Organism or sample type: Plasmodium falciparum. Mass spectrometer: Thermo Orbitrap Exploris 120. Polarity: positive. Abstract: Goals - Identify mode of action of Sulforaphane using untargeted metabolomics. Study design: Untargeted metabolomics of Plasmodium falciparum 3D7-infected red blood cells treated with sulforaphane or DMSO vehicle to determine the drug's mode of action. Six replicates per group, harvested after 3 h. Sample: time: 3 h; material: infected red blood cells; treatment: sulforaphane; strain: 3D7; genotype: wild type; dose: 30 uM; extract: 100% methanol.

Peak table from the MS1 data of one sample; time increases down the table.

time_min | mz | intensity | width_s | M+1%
8.63 | 977.542 | 2.6e5 | 15 | -
8.63 | 789.676 | 2.6e5 | 46 | -
8.63 | 699.256 | 2.4e5 | 112 | -
8.63 | 398.204 | 2.3e5 | 12 | -
8.65 | 102.128 | 1.0e6 | 53 | -
8.65 | 118.088 | 5.8e5 | 10 | -
8.65 | 748.275 | 5.5e5 | 14 | -
8.65 | 731.606 | 4.0e5 | 38 | -
8.65 | 748.585 | 3.0e5 | 15 | 71
8.65 | 524.394 | 2.7e5 | 11 | -
8.65 | 149.023 | 2.4e5 | 22 | -
8.66 | 212.089 | 7.5e5 | 16 | -
8.66 | 214.099 | 7.4e5 | 30 | -
8.66 | 340.246 | 4.6e5 | 16 | -
8.66 | 812.615 | 3.3e5 | 19 | -
8.66 | 809.589 | 3.1e5 | 29 | -
8.66 | 842.719 | 2.5e5 | 44 | -
8.66 | 118.090 | 2.4e5 | 8 | -
8.68 | 349.265 | 1.5e6 | 42 | -
8.68 | 684.883 | 5.0e5 | 7 | -
8.68 | 215.094 | 3.9e5 | 32 | -
8.68 | 791.563 | 3.3e5 | 51 | -
8.68 | 161.092 | 3.1e5 | 20 | -
8.68 | 412.183 | 2.7e5 | 11 | -
8.68 | 557.785 | 2.4e5 | 14 | -
8.69 | 343.190 | 6.2e5 | 12 | -
8.69 | 760.200 | 5.8e5 | 18 | -
8.69 | 276.101 | 4.8e5 | 16 | -
8.69 | 309.130 | 4.5e5 | 15 | -
8.69 | 775.605 | 3.8e5 | 20 | -
8.69 | 687.201 | 2.4e5 | 15 | -
8.69 | 370.234 | 2.2e5 | 14 | -
8.71 | 139.050 | 3.6e5 | 21 | -
8.71 | 213.178 | 2.7e5 | 17 | -
8.71 | 578.274 | 2.7e5 | 14 | -
8.72 | 166.089 | 1.1e6 | 12 | -
8.72 | 747.272 | 9.9e5 | 14 | -
8.72 | 212.089 | 7.5e5 | 26 | -
8.72 | 355.172 | 5.8e5 | 15 | -
8.72 | 684.280 | 5.8e5 | 5 | -
